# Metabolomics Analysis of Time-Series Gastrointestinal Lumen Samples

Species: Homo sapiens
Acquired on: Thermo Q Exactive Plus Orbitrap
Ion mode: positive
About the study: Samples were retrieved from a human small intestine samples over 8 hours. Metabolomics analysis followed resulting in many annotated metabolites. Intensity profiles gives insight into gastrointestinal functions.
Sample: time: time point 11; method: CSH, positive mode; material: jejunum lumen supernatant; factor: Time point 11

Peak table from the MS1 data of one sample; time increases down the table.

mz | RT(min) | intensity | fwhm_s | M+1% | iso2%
298.2752 | 12.32 | 3.5e5 | 54 | - | -
401.3754 | 12.32 | 3.2e5 | 24 | - | -
410.8577 | 12.32 | 3.2e5 | 25 | - | -
181.1706 | 12.32 | 2.4e5 | 14 | - | -
291.2442 | 12.32 | 2.3e5 | 16 | - | -
241.2231 | 12.32 | 2.1e5 | 15 | - | -
501.4104 | 12.32 | 1.8e5 | 6 | - | -
121.0289 | 12.32 | 1.7e5 | 7 | - | -
371.3645 | 12.32 | 1.7e5 | 5 | - | -
209.0815 | 12.32 | 1.5e5 | 5 | - | -
122.0969 | 12.32 | 1.5e5 | 5 | - | -
304.0602 | 12.32 | 1.4e5 | 2 | - | -
279.2332 | 12.32 | 1.4e5 | 5 | - | -
161.0075 | 12.32 | 1.4e5 | 5 | - | -
468.8169 | 12.32 | 1.2e5 | 8 | - | -
383.3648 | 12.33 | 7.7e5 | 43 | 29 | -
241.1745 | 12.33 | 5.7e5 | 58 | - | -
395.3687 | 12.33 | 4.0e5 | 3 | - | -
342.8701 | 12.33 | 2.7e5 | 13 | - | -
548.4697 | 12.33 | 2.5e5 | 5 | - | -
167.0347 | 12.33 | 2.4e5 | 15 | - | -
458.4222 | 12.33 | 2.4e5 | 7 | - | -
318.2418 | 12.33 | 2.0e5 | 6 | - | -
481.4003 | 12.33 | 2.0e5 | 8 | - | -
123.0993 | 12.33 | 1.8e5 | 33 | - | -
470.8140 | 12.33 | 1.4e5 | 3 | - | -
1253.1694 | 12.33 | 1.3e5 | 2 | - | -
402.8259 | 12.33 | 1.2e5 | 6 | - | -
294.2441 | 12.34 | 3.4e5 | 44 | - | -
515.4259 | 12.34 | 1.7e5 | 3 | - | -
1042.9917 | 12.34 | 1.7e5 | 2 | - | -
535.4574 | 12.34 | 1.5e5 | 10 | - | -
228.2336 | 12.34 | 1.3e5 | 19 | - | -
156.1390 | 12.34 | 1.3e5 | 3 | - | -
316.2148 | 12.34 | 1.3e5 | 3 | - | -
447.9055 | 12.34 | 1.3e5 | 4 | - | -
208.8921 | 12.34 | 1.3e5 | 16 | - | -
419.3174 | 12.34 | 1.2e5 | 2 | - | -
356.3171 | 12.34 | 1.2e5 | 6 | - | -
536.8047 | 12.34 | 1.2e5 | 5 | - | -
